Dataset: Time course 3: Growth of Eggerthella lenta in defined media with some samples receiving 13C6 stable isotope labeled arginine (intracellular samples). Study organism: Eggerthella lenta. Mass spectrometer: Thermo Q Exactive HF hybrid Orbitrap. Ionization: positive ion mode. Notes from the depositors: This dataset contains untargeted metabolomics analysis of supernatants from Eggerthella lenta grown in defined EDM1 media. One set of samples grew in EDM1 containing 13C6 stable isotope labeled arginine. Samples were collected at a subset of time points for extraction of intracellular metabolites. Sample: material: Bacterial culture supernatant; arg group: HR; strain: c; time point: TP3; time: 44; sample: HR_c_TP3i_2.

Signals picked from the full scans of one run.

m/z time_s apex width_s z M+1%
214.102 474 9.6e5 8 - -
72.081 475 9.6e5 4 - -
116.071 477 2.5e6 4 - -
214.085 479 2.5e6 11 - -
152.071 480 1.6e6 9 1 9
132.077 481 1.6e6 3 1 5
72.081 481 8.0e5 2 - -
90.055 482 9.4e5 5 1 3
72.081 484 9.6e5 6 - -
72.081 487 8.8e5 4 - -
158.027 487 6.3e6 13 - -
214.102 487 9.1e5 24 - -
77.039 487 7.0e5 6 - -
120.066 492 6.3e7 3 1 4
102.055 492 9.5e6 3 1 4
74.060 492 5.8e6 4 1 4
142.048 492 2.7e6 3 1 6
214.085 492 2.3e6 4 - -
132.102 492 3.8e6 5 - -
115.087 492 7.9e5 19 - -
74.060 493 5.4e6 4 1 4
209.134 493 2.7e6 4 1 4
72.081 494 8.2e5 13 - -
118.065 496 3.7e6 70 - -
157.170 497 4.4e6 4 1 8
158.027 499 6.7e6 13 - -
116.071 502 1.2e6 4 - -
214.102 507 9.1e5 7 1 11
77.039 507 7.0e5 7 - -
132.102 508 3.7e6 33 - -
147.077 515 3.7e6 3 1 11
258.110 515 1.9e6 3 1 8
130.050 515 1.8e6 6 1 11
60.045 515 1.6e6 2 1 4
106.050 515 2.7e7 4 1 0
88.039 515 2.0e6 3 1 2
128.032 515 1.5e6 4 - -
107.053 515 8.3e5 4 - -
100.076 516 1.4e6 5 - -
60.045 518 1.7e6 3 - -
72.081 518 7.2e5 4 - -
158.027 522 6.6e6 24 - -
77.039 522 7.3e5 6 - -
148.061 523 2.2e6 4 1 10
182.123 526 8.7e7 4 1 0
181.120 526 8.5e6 4 - -
363.239 526 5.9e6 3 - -
176.103 526 4.5e6 4 - -
164.093 526 2.8e6 4 - -
177.106 526 2.1e6 4 1 3
159.077 526 1.6e6 4 - -
362.236 526 1.1e6 3 - -
183.120 526 8.7e5 4 - -
115.087 526 7.7e5 30 - -
385.221 526 2.3e6 4 - -
120.103 526 9.1e5 6 - -
204.105 527 1.0e7 5 - -
220.079 527 1.3e6 5 - -
272.237 527 1.2e6 4 - -
203.102 527 9.0e5 6 - -
365.106 529 1.9e6 6 1 14
131.129 530 1.4e6 4 1 5
118.065 531 3.4e6 3 - -
214.099 531 1.1e6 16 1 11
77.039 531 8.1e5 8 1 7
72.081 532 7.9e5 8 - -
211.177 534 1.5e6 4 - -
77.039 538 7.0e5 8 - -
103.123 539 9.5e5 2 - -
214.085 540 2.5e6 13 - -
158.027 551 6.5e6 13 - -
214.085 551 2.2e6 4 - -
77.039 554 7.0e5 10 - -
98.984 556 1.7e6 6 - -
158.027 561 7.4e6 16 - -
144.982 561 2.3e6 14 - -
214.085 561 2.1e6 8 - -
77.039 561 7.6e5 9 - -
132.102 563 3.4e6 36 - -
146.981 563 1.0e6 15 - -
156.077 564 2.1e7 3 1 6
118.065 564 3.5e6 26 - -
100.076 564 2.1e6 55 - -
110.071 564 2.1e6 3 1 4
361.271 566 1.9e7 4 - -
181.826 566 8.1e5 3 - -
180.456 566 8.0e5 3 - -
176.117 566 7.5e5 4 - -
181.139 566 7.8e8 5 - -
175.119 566 5.8e7 5 1 7
180.136 566 4.1e7 5 - -
121.088 566 2.9e6 4 - -
164.113 566 2.5e6 5 - -
355.251 566 2.5e6 4 1 6
360.268 566 1.9e6 4 - -
179.133 566 1.6e6 5 - -
541.403 566 9.7e5 3 - -
182.136 567 1.2e7 5 - -
183.143 567 3.5e6 5 - -
135.114 567 2.8e6 4 - -
